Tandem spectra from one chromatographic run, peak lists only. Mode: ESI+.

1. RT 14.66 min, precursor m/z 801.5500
219.1348 100
727.4459 4
728.4833 11
741.4543 5
783.5667 19
784.5292 47

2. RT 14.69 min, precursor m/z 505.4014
407.2967 51
417.3279 10
421.1362 11
431.1048 12
445.2498 26
447.1922 20
469.3679 14
487.3085 79
488.3198 49
497.1245 100

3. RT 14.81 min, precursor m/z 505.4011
417.3901 10
419.9937 9
420.9804 13
445.2159 39
447.0814 19
448.1456 10
487.4497 61
488.3047 58
496.9056 100
497.5355 30

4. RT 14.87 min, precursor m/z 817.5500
219.1674 25
470.3436 8
526.2607 18
582.4504 9
632.3458 17
688.4106 100
744.6124 18
772.5567 21
799.5742 6
800.6898 17

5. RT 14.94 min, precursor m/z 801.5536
219.0990 100
457.2899 8
671.3946 7
716.2601 15
728.5463 13
741.3343 11
743.3431 6
745.3539 10
783.2618 36
784.4724 51

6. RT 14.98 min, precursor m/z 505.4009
262.7896 10
417.1943 20
420.4406 18
445.1524 46
460.8880 12
469.3474 11
487.4226 75
488.3088 59
496.8940 100
497.5861 23

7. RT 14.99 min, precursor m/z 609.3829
418.7341 25
419.3396 74
475.3190 100
479.2591 20
549.3373 53
551.3779 36
553.4171 21
591.2543 82
592.4976 24
600.3566 16

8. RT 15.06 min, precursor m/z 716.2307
223.0647 12
237.0804 61
267.0003 15
281.0523 24
285.0107 23
299.0631 16
341.0191 47
355.0714 100
359.0301 30
429.0906 14

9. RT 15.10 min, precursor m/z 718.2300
373.0879 10
429.1243 13
430.0817 11
431.0535 33
445.0669 13
446.0626 10
447.1139 21
652.9599 10
669.0232 100
683.1814 39

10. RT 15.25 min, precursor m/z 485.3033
123.0423 92
137.0579 39
140.8791 38
164.9211 74
181.0842 100
223.0954 64
256.2651 79
297.1048 38
353.1931 65
425.1803 69

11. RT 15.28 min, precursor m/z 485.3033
355.3181 20
397.4377 20
399.8081 21
411.1716 17
425.0790 66
427.1966 50
441.2264 21
466.3270 21
467.3344 100
468.4796 28

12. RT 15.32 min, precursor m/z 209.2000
124.1101 11
139.1431 16
149.0347 55
151.1519 8
152.1736 14
153.1775 9
167.0792 42
177.0803 6
191.0557 100
192.2192 13

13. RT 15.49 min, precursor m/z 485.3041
123.0415 100
164.9209 67
181.0845 88
195.1002 73
253.1402 96
256.2649 68
329.1739 91
330.1777 73
353.1941 74
425.1830 90

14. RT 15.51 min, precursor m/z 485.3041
359.1878 42
397.2259 41
424.4066 30
425.2346 57
427.1808 30
449.1628 30
466.3470 26
467.2732 100
468.2760 44
476.8472 27

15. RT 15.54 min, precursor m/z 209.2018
100.1207 9
139.1000 20
149.0876 50
151.0080 6
152.1888 18
153.0992 11
163.1286 9
167.1078 27
182.1402 29
191.0529 100

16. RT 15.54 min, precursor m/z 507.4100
173.9508 29
240.9369 34
243.0175 25
343.0136 20
357.1471 42
424.9898 23
447.1511 21
460.9461 14
464.4478 13
488.9508 100

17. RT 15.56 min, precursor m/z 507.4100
253.1158 15
387.2552 17
445.3842 15
447.2967 56
448.3604 37
449.3341 23
463.2507 20
464.4643 26
489.3351 100
490.3227 18

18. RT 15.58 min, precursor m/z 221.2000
123.1507 9
161.0971 31
161.8840 7
163.0653 15
165.1527 11
175.2268 23
179.1091 12
193.1509 16
203.1371 100
204.1692 32

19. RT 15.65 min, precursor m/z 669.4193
311.1869 15
469.2445 15
595.1977 9
606.2780 10
611.3225 100
613.3345 16
625.2699 15
651.2625 13
652.3659 13
669.4290 87

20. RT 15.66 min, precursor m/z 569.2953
401.1080 18
457.1708 100
513.2335 14

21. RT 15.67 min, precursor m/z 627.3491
180.9794 6
284.2634 4
387.0942 6
469.3289 100
520.3105 4
560.1097 5

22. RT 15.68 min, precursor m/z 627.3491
345.3193 5
469.3532 100
497.3211 7
535.4926 5
542.0325 4
567.4094 23
569.2761 13
583.2437 6
609.4509 15
610.5391 7

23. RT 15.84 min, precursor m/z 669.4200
134.0227 79
182.9081 88
344.4227 100
396.4592 96
499.2408 93
512.9360 91

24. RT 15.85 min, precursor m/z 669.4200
311.1992 5
537.2075 5
539.2753 6
585.1163 4
595.3638 4
609.2082 12
611.2375 7
613.2709 5
651.4129 14
669.4250 100

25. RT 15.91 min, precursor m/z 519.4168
433.8753 18
434.9359 18
445.3127 33
459.1497 44
461.1835 26
463.4081 16
475.0646 17
483.3407 18
501.3431 100
502.3408 28

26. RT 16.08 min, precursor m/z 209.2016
124.1371 12
139.0777 27
149.0681 62
151.1010 8
152.1542 18
153.1338 14
163.1366 8
167.0793 39
182.1731 42
191.0301 100

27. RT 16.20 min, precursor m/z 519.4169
311.3019 10
327.1700 11
431.3232 14
434.1693 20
445.2227 12
459.2119 32
460.3990 11
461.3086 44
501.3617 100
502.3017 25

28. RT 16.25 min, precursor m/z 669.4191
587.2384 5
609.3234 5
611.3844 100
651.3232 5
660.8155 5

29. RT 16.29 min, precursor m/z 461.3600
85.0849 42
141.1238 94
149.0387 8
155.1200 73
288.2978 8
289.1461 100
303.1021 86
307.1812 35
321.2739 26
443.4849 4

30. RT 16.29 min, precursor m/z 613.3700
444.1819 9
445.1845 11
499.2418 6
500.2444 45
501.2479 100
556.3077 5
557.3103 22

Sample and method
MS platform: LTQ Velos ETD
Run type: pooled QC
Method: lipidomics LC-MS/MS positive mode
Title: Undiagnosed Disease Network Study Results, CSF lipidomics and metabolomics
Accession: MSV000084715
